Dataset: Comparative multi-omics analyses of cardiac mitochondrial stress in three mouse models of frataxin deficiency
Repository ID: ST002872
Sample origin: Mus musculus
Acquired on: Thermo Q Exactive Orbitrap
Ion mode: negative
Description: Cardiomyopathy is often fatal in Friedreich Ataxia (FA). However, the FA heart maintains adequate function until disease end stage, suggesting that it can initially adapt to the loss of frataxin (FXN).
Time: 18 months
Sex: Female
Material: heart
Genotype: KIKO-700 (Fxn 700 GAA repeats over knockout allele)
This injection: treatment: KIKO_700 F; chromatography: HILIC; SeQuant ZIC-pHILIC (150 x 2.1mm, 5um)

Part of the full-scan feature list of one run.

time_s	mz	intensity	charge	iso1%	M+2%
548	190.026	2.4e4	-	-	-
548	217.014	2.0e4	-	-	-
548	216.087	1.4e4	-	-	-
549	170.833	9.2e4	-	-	-
549	168.836	6.1e4	-	-	-
549	118.969	4.9e4	-	-	-
549	150.001	4.2e4	-	-	-
549	149.986	3.9e4	-	-	-
549	343.037	2.8e4	-	-	-
549	317.018	2.5e4	-	-	-
549	106.981	2.2e4	-	-	-
549	255.019	2.2e4	-	-	-
549	168.005	1.8e4	-	-	-
549	538.997	1.8e4	-	-	-
549	79.957	1.5e4	-	-	-
549	132.038	1.3e4	-	-	-
549	211.882	1.2e4	-	-	-
550	206.994	3.3e4	-	-	-
550	284.030	2.9e4	-	-	-
550	94.925	2.7e4	-	-	-
550	157.025	2.0e4	-	-	-
550	192.066	2.0e4	-	-	-
550	124.988	1.9e4	-	-	-
550	185.045	1.8e4	-	-	-
550	107.025	1.5e4	-	-	-
550	167.021	1.3e4	-	-	-
551	119.947	1.1e5	-	-	-
551	168.078	8.5e4	-	-	-
551	157.062	6.1e4	-	-	-
551	178.978	3.5e4	-	-	-
551	169.087	2.6e4	-	-	-
551	338.998	1.6e4	-	-	-
551	184.947	1.5e4	-	-	-
551	208.061	1.4e4	-	-	-
551	334.970	1.4e4	-	-	-
552	167.035	5.3e4	-	-	-
552	121.944	4.2e4	-	-	-
552	274.962	3.9e4	-	-	-
552	154.026	3.8e4	-	-	-
552	125.991	3.0e4	-	-	-
552	318.932	2.1e4	-	-	-
552	219.992	2.1e4	-	-	-
552	109.008	2.0e4	-	-	-
552	150.948	1.5e4	-	-	-
552	147.066	1.4e4	-	-	-
552	149.946	1.4e4	-	-	-
552	176.057	1.4e4	-	-	-
552	193.062	1.4e4	-	-	-
552	146.012	1.3e4	-	-	-
554	209.969	7.2e4	-	-	-
554	182.950	3.1e4	-	-	-
554	188.905	2.7e4	-	-	-
554	146.063	1.9e4	-	-	-
554	218.103	1.8e4	-	-	-
555	192.958	1.3e5	-	-	-
555	159.077	3.3e4	-	-	-
555	108.996	2.5e4	-	-	-
555	201.088	1.5e4	-	-	-
555	140.010	1.5e4	-	-	-
555	168.914	1.5e4	-	-	-
556	176.981	7.2e4	-	-	-
556	194.955	4.3e4	-	-	-
556	282.981	1.7e4	-	-	-
556	158.126	1.3e4	-	-	-
558	173.093	9.6e4	-	-	-
558	145.025	1.4e4	-	-	-
558	479.031	1.3e4	-	-	-
559	239.040	7.6e4	-	-	-
559	356.964	2.5e4	-	-	-
559	315.026	2.4e4	-	-	-
559	171.041	1.8e4	-	-	-
559	158.034	1.8e4	-	-	-
559	381.051	1.7e4	-	-	-
559	175.051	1.6e4	-	-	-
559	175.025	1.3e4	-	-	-
560	114.031	6.8e4	-	-	-
560	214.995	4.3e4	-	-	-
560	321.042	3.1e4	-	-	-
560	220.032	3.0e4	-	-	-
560	193.013	2.9e4	-	-	-
560	397.028	2.3e4	-	-	-
560	170.082	1.5e4	-	-	-
560	152.071	1.3e4	-	-	-
561	171.066	1.4e5	-	-	-
561	149.045	1.2e5	-	-	-
561	190.072	4.0e4	-	-	-
561	417.571	3.0e4	-	-	-
561	242.014	2.2e4	-	-	-
561	169.050	2.2e4	-	-	-
561	296.998	1.6e4	-	-	-
561	276.958	1.4e4	-	-	-
563	192.088	1.2e5	-	-	-
563	150.001	4.5e4	-	-	-
563	308.984	2.1e4	-	-	-
563	128.040	1.8e4	-	-	-
563	125.047	1.4e4	-	-	-
564	419.064	2.5e4	-	-	-
564	109.008	2.2e4	-	-	-
564	109.001	1.7e4	-	-	-
565	244.067	1.3e5	-	-	-
565	420.144	3.0e4	-	-	-
565	159.041	2.5e4	-	-	-
565	97.004	2.4e4	-	-	-
565	318.096	2.1e4	-	-	-
565	153.055	1.4e4	-	-	-
567	173.056	2.4e4	-	-	-
567	127.076	2.0e4	-	-	-
567	345.115	1.5e4	-	-	-
567	220.082	1.4e4	-	-	-
567	94.925	1.4e4	-	-	-
567	205.025	1.3e4	-	-	-
568	149.988	3.9e4	-	-	-
568	383.114	3.6e4	-	-	-
568	305.023	3.3e4	-	-	-
568	164.994	2.8e4	-	-	-
568	241.093	2.2e4	-	-	-
568	204.000	2.2e4	-	-	-
568	316.116	1.9e4	-	-	-
568	282.119	1.8e4	-	-	-
568	292.031	1.6e4	-	-	-
568	167.021	1.3e4	-	-	-
569	211.036	1.6e4	-	-	-
570	263.012	2.0e4	-	-	-
570	301.980	1.9e4	-	-	-
570	185.056	1.6e4	-	-	-
570	340.987	1.5e4	-	-	-
570	199.097	1.3e4	-	-	-
572	196.029	3.7e4	-	-	-
572	175.072	2.4e4	-	-	-
573	152.996	8.8e4	-	-	-
573	235.953	2.9e4	-	-	-
573	169.025	1.8e4	-	-	-
573	255.019	1.5e4	-	-	-
573	140.072	1.5e4	-	-	-
573	137.967	1.5e4	-	-	-
573	236.992	1.5e4	-	-	-
574	99.006	8.6e4	-	-	-
574	89.003	4.5e4	-	-	-
574	128.040	1.8e4	-	-	-
574	97.041	1.4e4	-	-	-
574	352.104	1.4e4	-	-	-
576	164.039	7.6e4	-	-	-
576	118.005	2.1e4	-	-	-
577	181.050	1.5e4	-	-	-
577	168.005	1.4e4	-	-	-
577	241.217	1.2e4	-	-	-
578	136.891	3.1e4	-	-	-
578	208.934	3.0e4	-	-	-
578	160.040	1.8e4	-	-	-
578	138.028	1.6e4	-	-	-
578	144.981	1.5e4	-	-	-
578	137.940	1.2e4	-	-	-
580	806.130	3.4e4	-	-	-
580	246.981	2.2e4	-	-	-
580	277.047	1.7e4	-	-	-
580	144.045	1.3e4	-	-	-
580	117.929	1.2e4	-	-	-
581	134.895	9.2e4	-	-	-
581	275.054	3.5e4	-	-	-
581	302.073	2.4e4	-	-	-
581	357.078	2.3e4	-	-	-
581	156.001	1.4e4	-	-	-
581	119.025	1.4e4	-	-	-
581	314.084	1.3e4	-	-	-
582	196.074	4.7e4	-	-	-
582	177.048	1.8e4	-	-	-
582	330.060	1.8e4	-	-	-
582	240.080	1.5e4	-	-	-
583	391.571	4.0e4	-	-	-
583	119.031	1.5e4	-	-	-
583	100.012	1.4e4	-	-	-
585	294.069	5.1e4	-	-	-
585	370.054	4.1e4	-	-	-
585	365.116	3.3e4	-	-	-
585	112.988	2.4e4	-	-	-
585	128.040	1.8e4	-	-	-
586	288.051	1.2e5	-	-	-
586	135.031	6.3e4	-	-	-
586	190.018	4.2e4	-	-	-
586	343.122	4.2e4	-	-	-
586	256.236	1.8e4	-	-	-
586	319.091	1.7e4	-	-	-
586	163.051	1.6e4	-	-	-
586	111.028	1.4e4	-	-	-
586	429.050	1.4e4	-	-	-
587	274.177	9.0e4	-	-	-
587	211.039	7.2e4	-	-	-
587	436.164	6.8e4	-	-	-
587	359.099	5.2e4	-	-	-
587	414.170	5.2e4	-	-	-
587	348.087	4.5e4	-	-	-
587	149.061	4.4e4	-	-	-
587	454.240	2.7e4	-	-	-
587	540.215	2.5e4	-	-	-
588	310.115	6.2e4	-	-	-
588	545.253	4.7e4	-	-	-
588	192.051	4.7e4	-	-	-
588	676.321	4.2e4	-	-	-
588	308.116	4.0e4	-	-	-
588	211.083	2.8e4	-	-	-
588	203.104	2.0e4	-	-	-
588	113.989	1.6e4	-	-	-
590	149.045	1.3e5	-	-	-
590	292.072	5.9e4	-	-	-
590	253.036	3.2e4	-	-	-
590	302.101	2.0e4	-	-	-
590	285.076	1.8e4	-	-	-
590	166.025	1.7e4	-	-	-
590	115.022	1.6e4	-	-	-
590	284.267	1.6e4	-	-	-
591	430.147	6.3e4	-	-	-
591	649.303	3.9e4	-	-	-
591	163.061	3.5e4	-	-	-
591	692.286	3.1e4	-	-	-
591	285.083	2.0e4	-	-	-
591	188.035	1.6e4	-	-	-
591	293.068	1.6e4	-	-	-
591	185.045	1.5e4	-	-	-
592	245.043	1.6e4	-	-	-
592	125.044	1.5e4	-	-	-
593	206.030	8.6e4	-	-	-
593	208.040	4.7e4	-	-	-
593	265.104	3.4e4	-	-	-
593	141.980	3.0e4	-	-	-
593	97.041	1.6e4	-	-	-
595	302.055	1.3e5	-	-	-
595	130.056	9.8e4	-	-	-
595	272.074	5.2e4	-	-	-
595	112.046	3.8e4	-	-	-
595	143.046	3.7e4	-	-	-
595	162.041	3.6e4	-	-	-
595	220.094	2.8e4	-	-	-
595	238.050	2.6e4	-	-	-
595	132.038	2.1e4	-	-	-
595	159.077	1.5e4	-	-	-
596	190.072	4.2e4	-	-	-
596	524.272	3.3e4	-	-	-
596	299.087	2.4e4	-	-	-
597	88.062	1.0e5	-	-	-
597	228.064	8.6e4	-	-	-
597	189.088	7.3e4	-	-	-
597	300.039	5.9e4	-	-	-
597	311.109	4.9e4	-	-	-
597	410.563	3.7e4	-	-	-
597	88.049	3.3e4	-	-	-
597	325.125	2.4e4	-	-	-
597	216.087	2.3e4	-	-	-
597	137.010	2.1e4	-	-	-
598	297.108	1.3e5	-	-	-
598	916.477	7.9e4	1	39	-
598	690.316	5.5e4	-	-	-
598	97.028	5.1e4	-	-	-
598	262.128	4.7e4	-	-	-
598	199.170	3.0e4	-	-	-
598	161.056	2.5e4	-	-	-
598	213.015	2.1e4	-	-	-
598	146.012	2.0e4	-	-	-
598	201.113	1.8e4	-	-	-
599	130.068	1.2e5	-	-	-
599	290.088	9.6e4	-	-	-
599	299.105	3.7e4	-	-	-
599	114.002	1.9e4	-	-	-
599	97.029	1.8e4	-	-	-
599	195.041	1.7e4	-	-	-
601	137.986	1.4e5	-	-	-
601	89.037	1.2e5	-	-	-
601	239.140	3.5e4	-	-	-
601	180.041	3.4e4	-	-	-
601	559.246	3.0e4	-	-	-
601	341.150	2.4e4	-	-	-
601	162.056	2.1e4	-	-	-
601	159.102	2.0e4	-	-	-
602	124.999	7.8e4	-	-	-
602	132.030	7.6e4	-	-	-
602	174.040	7.6e4	-	-	-
602	148.061	5.7e4	-	-	-
602	283.068	4.5e4	-	-	-
602	200.023	3.4e4	-	-	-
602	96.020	3.2e4	-	-	-
602	113.026	1.4e4	-	-	-
603	249.120	5.8e4	-	-	-
603	104.035	4.8e4	-	-	-
603	134.025	3.8e4	-	-	-
603	88.032	2.8e4	-	-	-
603	162.077	2.8e4	-	-	-
603	228.039	2.6e4	-	-	-
603	490.219	2.3e4	-	-	-
603	166.062	2.1e4	-	-	-
603	121.004	1.8e4	-	-	-
604	112.055	1.4e5	-	-	-
604	159.066	8.9e4	-	-	-
604	89.027	7.7e4	-	-	-
604	112.083	6.5e4	-	-	-
604	112.046	5.8e4	-	-	-
604	176.056	5.7e4	-	-	-
604	100.040	3.2e4	-	-	-
604	172.025	2.1e4	-	-	-
604	123.045	2.1e4	-	-	-
604	111.045	1.6e4	-	-	-
605	72.009	1.4e5	-	-	-
605	359.150	9.3e4	-	-	-
605	88.019	6.8e4	-	-	-
605	154.056	6.0e4	-	-	-
605	98.007	5.6e4	-	-	-
605	268.103	5.1e4	-	-	-
605	88.045	4.6e4	-	-	-
605	119.048	4.6e4	-	-	-
605	241.092	3.4e4	-	-	-
605	234.098	2.7e4	-	-	-
605	157.061	2.3e4	-	-	-
605	158.057	2.2e4	-	-	-
607	209.030	1.3e5	-	-	-
607	366.108	9.9e4	-	-	-
607	180.059	6.4e4	-	-	-
607	159.041	5.0e4	-	-	-
607	310.077	4.3e4	-	-	-
607	209.066	3.6e4	-	-	-
607	148.033	3.5e4	-	-	-
607	292.067	3.0e4	-	-	-
607	149.010	2.7e4	-	-	-
607	129.092	2.7e4	-	-	-
607	319.114	2.4e4	-	-	-
607	155.071	2.3e4	-	-	-
607	110.001	2.1e4	-	-	-
607	285.131	2.1e4	-	-	-
607	206.046	1.9e4	-	-	-
607	197.057	1.7e4	-	-	-
608	260.114	1.2e5	-	-	-
608	155.059	1.1e5	-	-	-
608	309.131	7.8e4	-	-	-
608	88.044	6.2e4	-	-	-
608	169.007	6.1e4	-	-	-
608	108.020	5.4e4	-	-	-
608	306.100	4.6e4	-	-	-
608	118.057	3.4e4	-	-	-
608	160.025	2.9e4	-	-	-
608	118.041	2.9e4	-	-	-
608	118.018	2.5e4	-	-	-
608	202.083	2.3e4	-	-	-
608	168.005	2.1e4	-	-	-
608	181.025	1.9e4	-	-	-
609	71.014	1.1e5	-	-	-
609	89.047	5.8e4	-	-	-
609	184.061	4.0e4	-	-	-
609	206.067	3.8e4	-	-	-
609	112.059	2.4e4	-	-	-
609	291.167	2.4e4	-	-	-
609	136.051	2.2e4	-	-	-
609	87.045	2.1e4	-	-	-
609	113.989	2.0e4	-	-	-
609	136.015	2.0e4	-	-	-
609	95.014	1.9e4	-	-	-
609	253.987	1.6e4	-	-	-
610	188.021	1.4e5	-	-	-
610	271.102	8.5e4	-	-	-
610	215.039	4.8e4	-	-	-
610	436.165	4.8e4	-	-	-
610	125.047	4.7e4	-	-	-
610	381.132	3.8e4	-	-	-
610	208.061	1.6e4	-	-	-
611	112.048	1.2e5	-	-	-
611	226.039	6.5e4	-	-	-
611	167.013	4.7e4	-	-	-
611	124.051	3.6e4	-	-	-
611	331.113	3.5e4	-	-	-
611	217.057	3.3e4	-	-	-
611	191.067	3.1e4	-	-	-
611	154.018	2.9e4	-	-	-
611	341.072	2.3e4	-	-	-
611	171.139	2.2e4	-	-	-
611	109.007	1.8e4	-	-	-
611	114.028	1.6e4	-	-	-
613	237.124	5.1e4	-	-	-
613	398.094	4.4e4	-	-	-
613	212.021	3.9e4	-	-	-
613	200.055	2.6e4	-	-	-
613	169.050	2.4e4	-	-	-
613	192.958	2.1e4	-	-	-
613	136.991	1.7e4	-	-	-
613	148.044	1.7e4	-	-	-
613	115.023	1.5e4	-	-	-
614	160.061	1.1e5	-	-	-
614	239.040	8.2e4	-	-	-
614	103.004	7.6e4	-	-	-
614	261.064	6.9e4	-	-	-
614	170.997	4.7e4	-	-	-
614	236.065	4.6e4	-	-	-
614	161.009	4.3e4	-	-	-
614	285.064	3.7e4	-	-	-
614	230.052	3.7e4	-	-	-
614	116.972	3.5e4	-	-	-
614	236.005	2.2e4	-	-	-
614	123.045	2.2e4	-	-	-
614	303.002	2.1e4	-	-	-
614	112.988	2.1e4	-	-	-
614	119.039	2.0e4	-	-	-
615	226.996	1.4e5	-	-	-
615	146.966	9.3e4	-	-	-
615	254.015	9.0e4	-	-	-
615	116.928	7.6e4	-	-	-
